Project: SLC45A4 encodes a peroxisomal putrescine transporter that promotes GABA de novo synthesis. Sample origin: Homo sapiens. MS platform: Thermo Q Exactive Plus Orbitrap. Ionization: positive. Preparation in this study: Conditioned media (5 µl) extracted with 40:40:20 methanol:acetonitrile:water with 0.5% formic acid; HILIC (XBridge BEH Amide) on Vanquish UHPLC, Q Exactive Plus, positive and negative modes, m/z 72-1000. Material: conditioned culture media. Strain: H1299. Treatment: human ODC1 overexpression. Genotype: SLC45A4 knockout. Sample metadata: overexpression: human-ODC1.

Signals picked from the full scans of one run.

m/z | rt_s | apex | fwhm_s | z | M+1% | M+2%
610.932 | 269 | 4.6e4 | 2 | - | - | -
304.285 | 269 | 4.6e4 | 13 | - | - | -
219.175 | 269 | 4.5e4 | 14 | - | - | -
133.099 | 270 | 8.7e4 | 10 | - | - | -
192.138 | 270 | 6.6e4 | 31 | - | - | -
158.191 | 270 | 4.7e4 | 20 | - | - | -
195.149 | 270 | 6.1e4 | 84 | - | - | -
126.067 | 270 | 5.5e4 | 42 | - | - | -
207.124 | 270 | 5.0e4 | 37 | - | - | -
267.196 | 270 | 4.9e4 | 24 | - | - | -
156.139 | 270 | 1.6e5 | 35 | - | - | -
206.139 | 270 | 1.1e5 | 44 | - | - | -
187.058 | 270 | 8.4e4 | 42 | - | - | -
143.118 | 270 | 6.4e4 | 186 | - | - | -
185.081 | 270 | 6.3e4 | 65 | - | - | -
185.129 | 270 | 6.2e4 | 38 | - | - | -
248.043 | 270 | 5.8e4 | 12 | - | - | -
243.065 | 270 | 5.8e4 | 35 | - | - | -
228.196 | 270 | 5.7e4 | 38 | - | - | -
148.097 | 271 | 1.6e5 | 33 | - | - | -
105.034 | 271 | 1.1e5 | 40 | - | - | -
372.223 | 271 | 9.9e4 | 22 | - | - | -
135.003 | 271 | 8.5e4 | 6 | - | - | -
177.038 | 271 | 5.9e4 | 8 | - | - | -
209.129 | 271 | 5.6e4 | 53 | - | - | -
225.196 | 271 | 5.4e4 | 11 | - | - | -
146.081 | 271 | 4.7e4 | 30 | - | - | -
315.123 | 271 | 2.2e5 | 36 | 1 | 23 | -
195.114 | 271 | 1.2e5 | 38 | - | - | -
244.191 | 271 | 1.0e5 | 33 | - | - | -
363.228 | 271 | 6.0e4 | 24 | - | - | -
256.155 | 271 | 5.3e4 | 22 | - | - | -
253.191 | 271 | 5.3e4 | 18 | - | - | -
267.172 | 271 | 5.3e4 | 21 | - | - | -
324.202 | 271 | 4.9e4 | 9 | - | - | -
129.019 | 271 | 4.7e4 | 8 | - | - | -
217.108 | 271 | 1.7e5 | 33 | - | - | -
245.095 | 271 | 9.6e4 | 8 | - | - | -
266.175 | 271 | 5.7e4 | 39 | - | - | -
156.102 | 271 | 5.3e4 | 52 | - | - | -
